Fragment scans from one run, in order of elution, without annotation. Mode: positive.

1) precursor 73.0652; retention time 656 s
                 m/z    RelativeIntensity
             59.3078                   14
             60.2639                   19
             69.3624                   13
             70.4748                   14
             73.0652                  100

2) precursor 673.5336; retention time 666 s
                 m/z    RelativeIntensity
             75.0265                  100
             93.0369                   25
            117.0730                   39
            286.2190                   11
            304.2294                   19
            328.2648                   10
            360.2375                    4

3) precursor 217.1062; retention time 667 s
                 m/z    RelativeIntensity
             55.0543                    4
             69.0703                   23
             83.0494                    6
             83.0859                    4
             90.0237                    6
             90.0336                    4
            101.0597                    7
            111.0437                   39
            111.1171                    8
            115.8720                    5
            155.0697                   62
            173.0804                   68
            217.1049                  100

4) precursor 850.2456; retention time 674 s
                 m/z    RelativeIntensity
             73.0473                   72
             91.0577                   30
            149.0446                   25
            167.0548                   12
            221.0843                    5
            223.0629                   27
            225.0424                   15
            227.0212                    6
            268.9775                   28
            281.0500                   23
            285.0089                   73
            286.0094                    7
            299.0607                   58
            300.0618                    7
            324.9860                    4
            341.0158                   25
            344.9740                    5
            355.0683                  100
            356.0701                   13
            359.0266                   59
            360.0274                    8
            429.0865                    5

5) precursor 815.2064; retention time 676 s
                 m/z    RelativeIntensity
             73.0472                    3
            299.0602                    3
            313.2725                  100
            314.2760                   22
            315.2799                    3
            328.2654                    3
            331.2826                   52
            332.2861                   12
            346.2755                    3
            348.3093                    3
            353.2644                   12
            369.2386                    2

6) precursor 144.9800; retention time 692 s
                 m/z    RelativeIntensity
             62.9296                   21
            100.1122                   29
            103.9557                  100
            121.9660                   72
            131.9616                    9

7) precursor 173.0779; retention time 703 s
                 m/z    RelativeIntensity
            113.9363                    7
            126.0705                    5
            131.0856                   13
            173.0779                  100

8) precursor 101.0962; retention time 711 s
                 m/z    RelativeIntensity
             58.0657                   37
             59.0610                  100
             74.0969                   41
             93.8583                   17

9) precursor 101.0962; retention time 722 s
                 m/z    RelativeIntensity
             58.0658                   27
             59.0609                  100
             66.9789                   11
             74.0969                   27

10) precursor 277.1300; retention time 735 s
                 m/z    RelativeIntensity
            115.0394                   12
            129.0184                   13
            133.0494                    6
            157.0493                  100
            158.0527                    4

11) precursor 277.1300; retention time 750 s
                 m/z    RelativeIntensity
            105.0183                    4
            115.0393                   16
            129.0182                   18
            133.0496                    4
            139.0019                    4
            157.0490                  100
            158.0522                    3
            229.9409                    3
            253.7366                    3

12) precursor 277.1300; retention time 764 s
                 m/z    RelativeIntensity
             60.9571                    3
            105.0183                    5
            115.0389                   15
            115.8681                    4
            129.0183                   14
            133.0494                    7
            157.0490                  100
            183.8064                    4

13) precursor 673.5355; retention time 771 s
                 m/z    RelativeIntensity
             50.9226                    6
             62.8859                    6
             72.9173                    7
             75.0266                  100
             79.8839                    7
             93.0371                   18
             97.1076                    7
            114.0668                    8
            117.0734                   48
            148.8158                    9
            176.9782                    7
            206.2276                    7
            260.1883                    8
            286.2188                   15
            304.2311                   10
            463.4818                   11
            668.5263                   11

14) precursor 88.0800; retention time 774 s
                 m/z    RelativeIntensity
             60.0814                    4
             66.0562                    4
             70.0656                   18
             72.0448                    6
             88.0760                  100

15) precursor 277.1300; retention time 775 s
                 m/z    RelativeIntensity
             87.0081                    2
            105.0181                    3
            115.0392                   12
            129.0181                   16
            133.0498                    6
            139.0025                    3
            157.0491                  100
            158.0530                    5

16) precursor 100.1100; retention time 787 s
                 m/z    RelativeIntensity
             55.0549                   34
             59.0609                   18
             73.0762                   17
             83.0860                  100
            100.1123                   73

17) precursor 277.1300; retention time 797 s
                 m/z    RelativeIntensity
             51.0334                    3
             88.0544                    4
            114.0914                    6
            115.0392                   10
            128.0028                    5
            129.0186                   20
            157.0491                  100

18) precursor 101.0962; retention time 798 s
                 m/z    RelativeIntensity
             58.0657                   23
             59.0610                  100
             72.0814                   16
             74.0968                   34

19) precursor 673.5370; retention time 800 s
                 m/z    RelativeIntensity
             72.9177                    4
             75.0265                  100
             75.0844                    4
             93.0369                   12
            117.0729                   47
            125.0953                    4
            148.8130                    7
            210.7943                    5
            304.2293                   12
            328.2662                    7
            455.7516                    6
            657.2908                    6

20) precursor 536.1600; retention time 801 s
                 m/z    RelativeIntensity
             73.0474                   11
             77.0603                    5
             90.0213                    7
             91.0577                    6
            114.0301                    5
            149.0448                   47
            167.0556                   23
            221.0845                   11
            232.9364                    5
            239.0955                    8
            244.8005                    7
            281.0492                   46
            291.6815                    7
            299.0607                  100
            300.0632                   10
            340.7312                    6
            344.9763                    7
            359.0255                   11
            388.7040                    6
            399.3799                    6
            402.3891                    6
            455.7779                    9

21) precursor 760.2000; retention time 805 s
                 m/z    RelativeIntensity
             73.0473                   69
             86.8903                    6
             90.0245                    7
             91.0578                   27
            113.9372                    8
            149.0443                   19
            181.9045                    7
            223.0637                   30
            225.0429                   12
            268.9780                   32
            281.0508                   23
            285.0091                   66
            291.6807                    8
            295.2743                    6
            299.0595                   43
            341.0176                   12
            355.0682                  100
            359.0262                   42
            429.0862                    7
            456.9702                    7
            556.8520                    7
            643.8091                    6

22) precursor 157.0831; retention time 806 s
                 m/z    RelativeIntensity
             60.0183                    4
             68.8911                    4
             90.0213                    5
            131.1359                    4
            149.0228                    6
            157.0832                  100

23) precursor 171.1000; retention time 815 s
                 m/z    RelativeIntensity
             63.9602                    9
             72.0448                   12
             89.0711                   14
            115.0471                    8
            139.8444                    8
            171.0985                  100

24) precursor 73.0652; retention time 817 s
                 m/z    RelativeIntensity
             56.0851                   50
             59.9242                   62
             60.2637                   60
             61.1784                   58
             61.7188                   61
             69.7057                   62
             70.9246                   51
             73.0650                  100

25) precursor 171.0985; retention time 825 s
                 m/z    RelativeIntensity
             69.0703                    6
             72.0449                   11
             74.1086                    6
             89.0712                   11
             90.0235                    8
            122.1500                    8
            125.0967                   10
            135.1167                    7
            171.0986                  100

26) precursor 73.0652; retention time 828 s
                 m/z    RelativeIntensity
             58.9184                   35
             60.2652                   32
             66.0474                   48
             73.0652                  100

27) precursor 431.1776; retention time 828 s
                 m/z    RelativeIntensity
             71.0216                    6
             86.0969                    8
            235.1816                    7
            375.3943                    8
            431.1771                  100

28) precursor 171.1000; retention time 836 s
                 m/z    RelativeIntensity
             55.0547                    6
             66.0462                    5
             69.0704                   15
             72.0448                   10
             79.0548                    5
             83.0860                    7
             89.0714                   14
             97.0641                    5
            107.0854                    9
            111.0803                    8
            113.9316                    9
            135.0807                    7
            148.8105                    7
            148.9749                    6
            153.0905                    9
            153.1261                    9
            171.0987                  100

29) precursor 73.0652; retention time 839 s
                 m/z    RelativeIntensity
             51.3328                   13
             51.4765                   16
             51.4978                   14
             57.4331                   16
             60.2629                   16
             73.0653                  100

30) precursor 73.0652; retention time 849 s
                 m/z    RelativeIntensity
             50.6385                   21
             52.4248                   27
             69.0165                   19
             73.0653                  100

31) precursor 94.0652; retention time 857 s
                 m/z    RelativeIntensity
             58.9984                    2
             62.0244                    3
             67.0547                    3
             71.0296                   50
             72.0283                    4
             80.0348                   11
             82.0142                    9
             94.0654                  100

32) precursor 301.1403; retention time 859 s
                 m/z    RelativeIntensity
             69.9497                    5
            113.9639                    9
            189.0070                    6
            206.8868                   61
            208.8832                   44
            218.8663                   44
            219.8981                   36
            224.8983                   35
            226.8936                   12
            236.8773                  100
            236.9175                    8
            237.8872                    6
            237.9075                   45
            244.9580                    6
            254.8884                   61
            255.8819                   29
            278.8713                    9
            301.1404                   10

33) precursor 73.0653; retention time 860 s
                 m/z    RelativeIntensity
             55.0551                   32
             56.0030                   24
             56.0502                   33
             60.2636                   24
             73.0654                  100

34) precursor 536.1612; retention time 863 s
                 m/z    RelativeIntensity
             66.0544                    6
             73.0471                   14
             90.0219                    8
            102.0873                    7
            113.9333                   10
            115.8661                    6
            149.0446                   52
            167.0554                   15
            223.0654                    8
            235.1739                    7
            237.2962                    8
            281.0513                   41
            282.9384                    8
            299.0607                  100
            300.0623                    8
            318.7900                    8
            344.9758                   16

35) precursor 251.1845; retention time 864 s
                 m/z    RelativeIntensity
             59.0498                   45
             98.9844                    9
            101.0315                    3
            101.0598                   12
            113.9639                   11
            120.0571                   11
            130.9666                   11
            137.9639                    5
            141.9591                    3
            148.9764                    6
            149.0229                  100
            155.9743                    2
            162.0998                    3
            163.1478                    3
            171.1386                    3
            177.0547                    4
            179.0006                    3
            194.9399                   25
            205.0165                    3
            212.9512                    5
            228.9224                    9
            233.1894                    4

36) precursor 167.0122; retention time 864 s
                 m/z    RelativeIntensity
             59.0498                    4
             73.0653                   12
             84.9380                    5
             84.9601                  100
             85.9458                    9
             89.0601                    4
            102.9486                    3
            102.9704                    6
            107.0859                    5
            108.9616                    7
            111.0206                    6
            113.9637                    5
            121.1014                    3
            125.9642                   18
            125.9861                    7
            126.9561                   11
            126.9719                   38
            140.9513                    3
            140.9746                    3
            143.9665                    5
            144.9824                    3
            149.0231                   15

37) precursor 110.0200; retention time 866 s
                 m/z    RelativeIntensity
             69.0703                    2
             72.9376                   29
             77.9992                    8
             87.0043                  100
             88.0045                   16
             90.9480                    9
             96.0095                   15
             97.0096                   11

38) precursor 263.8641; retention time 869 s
                 m/z    RelativeIntensity
             89.0607                    6
             90.9483                    6
            105.0335                    8
            113.9640                    9
            116.9639                   11
            137.9640                   11
            147.0105                    6
            148.8145                    8
            171.0099                    9
            177.0214                    8
            177.0903                    6
            177.9705                    6
            177.9955                    9
            189.0209                    6
            191.0357                   87
            196.0063                    6
            198.9275                    8
            217.0517                   69
            222.9063                    8
            235.0622                  100
            236.0661                    6
            240.9377                   12

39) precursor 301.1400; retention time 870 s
                 m/z    RelativeIntensity
             72.9189                    4
             96.9969                    3
            113.9632                    5
            188.8768                    3
            190.8725                   12
            191.1693                    3
            194.1741                    3
            206.8872                   40
            208.8832                   38
            218.8670                   32
            219.8725                    3
            219.8981                    7
            224.0107                    3
            224.8979                   11
            226.8930                   21
            236.8771                  100
            237.8826                    9
            237.9083                   28
            254.8872                   47
            255.8834                    4
            301.1407                   12

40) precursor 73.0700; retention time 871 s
                 m/z    RelativeIntensity
             50.6381                   83
             59.0219                   64
             68.8042                   77
             70.8386                   73
             71.5609                  100

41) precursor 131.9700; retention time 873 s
                 m/z    RelativeIntensity
             72.9376                  100
             88.0045                   14
             89.0022                    5
             90.9480                   24
             97.0097                    9
             98.0075                    4
            113.9636                   74
            115.9640                   13
            117.9594                    6
            131.9740                    7

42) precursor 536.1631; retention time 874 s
                 m/z    RelativeIntensity
             57.9349                    6
             73.0474                   15
            120.9924                    7
            149.0447                   55
            167.0549                   25
            281.0512                   38
            299.0612                  100
            323.7424                    9
            344.9748                   32
            359.0251                    9
            455.7417                    8

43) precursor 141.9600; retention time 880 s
                 m/z    RelativeIntensity
             55.0548                    7
             56.9428                   16
             72.8924                    5
             72.9376                   27
            100.9566                   15
            102.0136                    8
            107.1367                    6
            113.9637                  100
            118.9673                   17
            120.0236                    6

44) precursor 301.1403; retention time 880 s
                 m/z    RelativeIntensity
             68.9506                    4
             71.0379                    4
            190.8731                    6
            206.8873                   31
            208.8823                   34
            218.8663                   30
            219.8970                    8
            224.8979                   18
            226.8931                    8
            236.8773                  100
            237.8748                    6
            237.9081                   20
            254.8877                   44
            291.6887                    6
            301.1400                   17

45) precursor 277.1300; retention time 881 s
                 m/z    RelativeIntensity
            105.0184                    5
            111.0077                    2
            114.0913                    7
            115.0390                   19
            129.0179                   19
            133.0493                    9
            139.0024                    5
            157.0491                  100
            158.0523                    6
            173.8693                   12
            179.8800                    4
            185.0438                    3
            191.8798                    6
            197.8901                   16
            207.0305                    3
            215.9016                    3
            223.8693                   12
            235.8694                   30
            236.8759                    6
            241.8799                    3
            253.8798                   63
            254.8845                    5

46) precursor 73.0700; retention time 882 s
                 m/z    RelativeIntensity
             51.4958                   82
             51.6125                   76
             56.8055                   90
             59.8644                   96
             60.1465                  100
             61.1339                   91

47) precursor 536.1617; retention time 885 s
                 m/z    RelativeIntensity
             62.0605                    4
             73.0474                    8
             80.0200                    4
             88.9998                    5
             90.0231                    6
            149.0448                   31
            156.1755                    5
            167.0544                    8
            247.9376                    5
            281.0488                   35
            292.3088                    5
            299.0607                  100
            300.0616                    6
            314.7956                    7
            344.2314                    4
            344.9748                    9
            359.3010                    5
            471.8588                    6

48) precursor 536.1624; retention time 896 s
                 m/z    RelativeIntensity
             72.9195                    8
             73.0472                   31
            125.8789                    6
            149.0448                   32
            167.0547                   22
            179.8145                    6
            236.8802                    6
            281.0511                   37
            282.0538                    7
            299.0610                  100
            300.0618                    8
            344.9774                   10
            448.0893                    7

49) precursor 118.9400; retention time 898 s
                 m/z    RelativeIntensity
             72.9376                    9
             90.9481                    9
             91.0545                  100
            100.0759                    2
            100.1126                    3
            113.9641                    4
            115.9641                    3
            118.9431                    4

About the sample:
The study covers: Bacteria, Fungi
Instrument: Q Exactive Plus
Run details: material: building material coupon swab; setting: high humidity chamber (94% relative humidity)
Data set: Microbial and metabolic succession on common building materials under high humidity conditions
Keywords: metabolomics, built environment
